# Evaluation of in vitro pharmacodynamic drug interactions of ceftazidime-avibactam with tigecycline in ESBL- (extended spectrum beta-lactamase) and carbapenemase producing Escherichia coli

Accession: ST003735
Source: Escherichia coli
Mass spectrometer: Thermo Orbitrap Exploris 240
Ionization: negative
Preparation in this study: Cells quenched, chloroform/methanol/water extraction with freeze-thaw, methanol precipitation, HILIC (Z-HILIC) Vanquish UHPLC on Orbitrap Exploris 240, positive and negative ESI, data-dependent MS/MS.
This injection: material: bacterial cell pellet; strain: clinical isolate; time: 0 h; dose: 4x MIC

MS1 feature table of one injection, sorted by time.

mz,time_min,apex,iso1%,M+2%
158.9892,9.53,7.2e4,-,-
92.0476,9.54,3.3e5,-,-
156.9910,9.56,8.4e5,-,-
213.0172,9.56,1.7e5,-,-
168.0028,9.56,7.6e4,-,-
61.0182,9.61,2.0e6,-,-
141.0141,9.62,1.8e5,-,-
92.0476,9.63,2.9e5,-,-
132.8680,9.63,2.2e5,-,-
141.0400,9.63,1.2e5,-,-
201.0257,9.64,8.0e5,13,-
61.0181,9.66,1.9e6,-,-
156.9910,9.66,8.2e5,-,-
142.0204,9.68,9.4e5,1,-
61.0182,9.71,2.0e6,-,-
156.9910,9.71,8.0e5,-,-
155.0019,9.71,2.7e5,-,-
73.0296,9.72,3.9e5,-,-
77.0285,9.72,1.7e5,-,-
140.9944,9.72,1.0e5,-,-
61.0181,9.74,2.0e6,-,-
61.0183,9.75,1.9e6,-,-
77.0285,9.75,1.2e6,-,-
156.9910,9.75,7.6e5,-,-
159.0317,9.75,2.7e5,-,-
141.0133,9.76,1.2e5,-,-
73.0296,9.77,3.8e5,-,-
162.0063,9.78,1.6e5,-,-
121.9442,9.78,8.5e4,-,-
77.0286,9.79,1.9e6,-,-
159.0317,9.79,3.7e5,-,-
122.0645,9.79,2.9e5,-,-
172.9581,9.79,2.7e5,-,-
388.0745,9.79,9.2e4,10,-
156.0280,9.79,7.1e4,-,-
61.0181,9.80,2.1e6,-,-
74.0248,9.80,3.8e5,3,4
119.9471,9.80,2.2e5,-,-
293.0287,9.80,8.9e4,-,-
73.0296,9.82,3.3e5,-,-
180.9238,9.82,1.1e5,-,-
244.1668,9.83,7.1e4,11,-
320.0477,9.84,1.1e5,10,-
172.9581,9.85,2.2e5,-,-
232.9249,9.85,9.6e4,-,-
73.0296,9.87,3.7e5,-,-
179.0563,9.87,2.0e5,8,-
134.8650,9.87,1.6e5,-,-
77.0286,9.88,8.3e5,-,-
230.0396,9.88,6.5e5,6,-
309.0683,9.88,8.3e4,9,-
145.0620,9.89,1.3e6,5,-
227.0652,9.89,3.6e5,9,-
127.0014,9.90,8.0e5,-,-
77.0286,9.92,4.2e5,-,-
160.0825,9.93,6.5e5,-,-
134.8663,9.93,8.9e4,-,-
132.8680,9.94,2.7e5,-,-
140.9942,9.95,7.7e4,-,-
61.0182,9.96,2.0e6,-,-
141.0401,9.96,7.7e4,-,-
130.9924,10.00,1.8e5,-,-
125.0433,10.01,3.5e5,5,-
127.0015,10.02,6.7e5,-,-
284.1366,10.02,8.3e4,-,-
83.0252,10.03,3.4e5,-,-
136.8634,10.03,7.2e4,-,-
132.8680,10.04,2.8e5,-,-
179.0384,10.04,1.1e5,-,-
250.9817,10.04,1.1e5,-,-
61.0182,10.06,2.0e6,-,-
155.0020,10.06,3.1e5,-,-
235.9738,10.07,1.4e5,-,-
242.0856,10.07,1.2e5,-,-
108.0425,10.08,5.8e5,-,-
160.0825,10.09,1.6e6,-,-
141.0192,10.09,1.7e5,-,-
193.0202,10.11,1.1e6,-,-
156.9911,10.12,6.9e5,-,-
251.0774,10.14,2.4e5,12,-
282.0078,10.15,9.2e4,-,-
239.0742,10.16,9.8e5,-,-
190.0457,10.16,7.1e5,4,1
77.0286,10.16,6.0e5,-,-
291.1142,10.16,2.2e5,-,-
154.0624,10.16,1.4e5,-,-
272.0488,10.16,9.9e4,-,-
61.0182,10.17,2.1e6,-,-
245.0601,10.17,4.9e5,-,-
166.0012,10.17,1.9e5,-,-
107.0392,10.17,1.2e5,-,-
159.0792,10.17,7.1e4,-,-
156.9910,10.25,6.4e5,-,-
259.1301,10.25,2.0e5,11,-
73.0296,10.26,3.9e5,-,-
155.0020,10.26,3.3e5,-,-
89.0246,10.27,2.9e5,-,-
61.9878,10.27,1.5e5,-,-
377.0923,10.27,1.1e5,-,-
321.0496,10.29,1.8e5,15,-
203.0233,10.35,1.0e5,-,-
61.0182,10.36,1.9e6,-,-
127.0014,10.36,4.9e5,-,-
65.0146,10.36,1.6e5,-,-
156.9910,10.37,7.0e5,-,-
155.0019,10.39,3.4e5,-,-
77.0286,10.39,1.5e5,-,-
156.9910,10.40,6.8e5,-,-
61.0181,10.42,2.0e6,-,-
237.0617,10.42,1.2e5,-,-
155.0019,10.45,3.3e5,-,-
61.0182,10.49,2.0e6,-,-
259.1300,10.49,2.1e5,11,-
256.1304,10.50,1.3e5,12,-
61.0181,10.51,1.9e6,-,-
131.0351,10.51,1.5e5,-,-
155.0019,10.59,3.6e5,-,-
179.0383,10.60,1.2e5,-,-
132.8681,10.65,2.0e5,-,-
245.1144,10.65,7.0e4,-,-
61.0181,10.67,2.0e6,-,-
174.0885,10.67,7.2e4,-,-
61.0182,10.69,1.9e6,-,-
142.0204,10.70,2.8e5,-,-
61.0181,10.78,2.0e6,-,-
106.0412,10.79,8.2e4,-,-
127.0014,10.80,3.6e5,-,-
61.0181,10.82,2.0e6,-,-
89.0245,10.83,3.1e5,-,-
131.0351,10.84,2.6e5,-,-
61.0181,10.85,2.0e6,-,-
194.9060,10.85,4.3e5,-,-
243.0277,10.85,2.1e5,-,-
155.0019,10.86,4.1e5,-,-
156.9910,10.90,6.1e5,-,-
127.0014,10.90,3.0e5,-,-
410.5641,10.92,9.7e4,27,-
156.9910,10.93,6.0e5,-,-
160.0825,10.93,5.8e5,-,-
61.0181,10.94,2.0e6,-,-
288.1203,10.97,3.5e5,11,-
245.1144,10.97,1.7e5,13,-
127.0014,11.01,2.9e5,-,-
271.0371,11.01,7.9e4,-,-
156.9910,11.02,5.9e5,-,-
249.0552,11.02,5.9e5,10,4
131.0351,11.02,3.4e5,-,-
276.0232,11.03,3.3e5,-,-
217.0032,11.05,7.2e5,-,-
136.8634,11.05,7.3e4,-,-
61.0181,11.06,1.9e6,-,-
194.9060,11.06,5.6e5,-,-
278.0187,11.06,1.3e5,-,-
61.0183,11.10,1.9e6,-,-
156.9910,11.11,5.7e5,-,-
127.0014,11.11,2.6e5,-,-
156.9910,11.19,5.5e5,-,-
116.9287,11.19,4.4e5,-,-
272.8833,11.19,1.3e5,-,-
278.0006,11.19,9.1e4,-,-
208.9348,11.20,1.4e5,-,-
160.0825,11.21,7.4e5,-,-
89.0245,11.23,3.1e5,-,-
410.0621,11.23,1.1e5,-,-
657.1244,11.23,7.1e4,-,-
155.0019,11.24,5.0e5,-,-
328.0587,11.25,1.0e6,12,5
121.0296,11.25,1.3e5,-,-
134.0473,11.25,8.0e4,-,-
406.0024,11.26,5.2e5,15,9
307.0746,11.26,4.0e5,-,-
428.0593,11.26,3.6e5,-,-
344.0328,11.26,3.3e5,9,21
613.1600,11.26,2.8e5,26,12
635.1419,11.26,2.4e5,33,9
179.0383,11.26,1.5e5,-,-
133.0144,11.26,1.2e5,-,-
325.9912,11.26,8.1e4,-,-
61.0181,11.27,2.3e6,-,-
272.0889,11.27,3.6e5,11,-
675.1210,11.27,2.0e5,22,-
76.5199,11.27,9.3e4,-,-
315.0489,11.27,7.6e4,-,-
653.1392,11.28,6.4e5,25,5
73.0295,11.28,4.6e5,-,-
187.0249,11.28,2.7e5,-,-
332.1466,11.28,1.8e5,17,-
347.0532,11.28,1.7e5,-,-
288.0662,11.28,1.2e5,-,-
693.1182,11.28,1.1e5,32,-
445.9815,11.28,7.8e4,-,-
245.1144,11.29,2.2e6,13,1
444.0332,11.29,1.3e5,-,-
61.0182,11.30,2.1e6,-,-
309.1094,11.30,2.2e5,19,-
179.0382,11.30,1.2e5,-,-
256.1303,11.30,8.4e4,-,-
697.1028,11.30,7.8e4,-,-
664.1174,11.31,1.1e5,29,-
160.9116,11.33,3.4e5,-,-
